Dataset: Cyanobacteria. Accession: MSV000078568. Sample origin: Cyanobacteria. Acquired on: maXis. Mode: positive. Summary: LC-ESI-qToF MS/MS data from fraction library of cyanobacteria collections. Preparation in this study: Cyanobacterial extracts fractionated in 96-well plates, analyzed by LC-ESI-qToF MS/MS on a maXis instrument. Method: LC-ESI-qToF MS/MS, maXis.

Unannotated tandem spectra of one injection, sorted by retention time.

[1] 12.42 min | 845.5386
# TOP, >50%
777.560
# HIGH, 20-50%
778.565
# MID, 5-20%
845.528	843.736	843.656	843.592	843.506	842.522	841.517	828.370	824.830	824.673	800.578	799.813	779.570	771.939	771.525	757.026	726.151	648.159	497.317	462.262

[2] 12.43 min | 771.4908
# TOP, >50%
751.002	430.923	313.280	226.957
# HIGH, 20-50%
769.521	762.331	751.769	751.514	751.257	751.080	736.496	733.519	713.873	637.418	635.442	634.457	632.461	619.906	566.903	498.906	164.161	158.967

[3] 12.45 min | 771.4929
# TOP, >50%
751.867	498.975	430.983	362.981	226.987
# HIGH, 20-50%
769.880	768.642	754.291	751.617	751.373	751.116	742.188	737.624	701.544	634.976	633.533	577.968	566.983	521.423	313.327	158.988	142.961

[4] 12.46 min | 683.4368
# TOP, >50%
681.524	680.561	679.566	670.872	613.445	227.001	164.942
# HIGH, 20-50%
673.153	670.547	663.223	662.879	653.533	621.511	614.612	585.814	567.475	562.455	529.407	494.297	460.368	319.915	239.217

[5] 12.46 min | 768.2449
# TOP, >50%
751.366	226.989
# HIGH, 20-50%
765.856	765.632	765.303	752.105	751.872	751.617	751.111	715.587	635.548	498.983	430.985	294.988
# MID, 5-20%
764.774	726.610	726.346	721.939	710.556	701.502	634.980	566.976

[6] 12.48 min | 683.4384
# TOP, >50%
681.658	681.518	681.480	680.796	673.157	667.309	663.925	653.285	643.518	600.491	597.401	547.735	519.416	503.888	478.037	377.100	366.340	311.245	294.321	287.194	215.123	199.122

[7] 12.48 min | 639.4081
# TOP, >50%
637.517	636.538	636.396	635.997	635.530	606.452	591.385	570.411	569.402	303.183	295.760	226.987	158.995	101.992	90.989
# HIGH, 20-50%
636.871	606.501	572.630	395.246	394.271	324.280	310.358

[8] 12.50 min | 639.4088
# TOP, >50%
637.422	614.106	570.329	569.324	395.191	247.842
# HIGH, 20-50%
637.352	588.901	556.474	467.331	453.999	437.782	437.149	366.994	362.933	333.961	312.298	284.301	265.965	245.133	200.955	158.965

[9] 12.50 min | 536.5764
# TOP, >50%
265.966
# HIGH, 20-50%
534.870	534.611	534.565	534.364	520.524	516.666	495.541	473.313	435.366	409.190	336.811	317.103	286.806	285.305	282.313	278.299	266.972	227.957	226.954	159.968	129.988

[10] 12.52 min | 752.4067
# TOP, >50%
711.381	710.385	709.381
# MID, 5-20%
750.501	750.408	714.977	714.729	713.388	712.383	693.352	621.425	158.968
# LOW, <5%
739.999	714.383	694.342	654.331	653.308	631.430
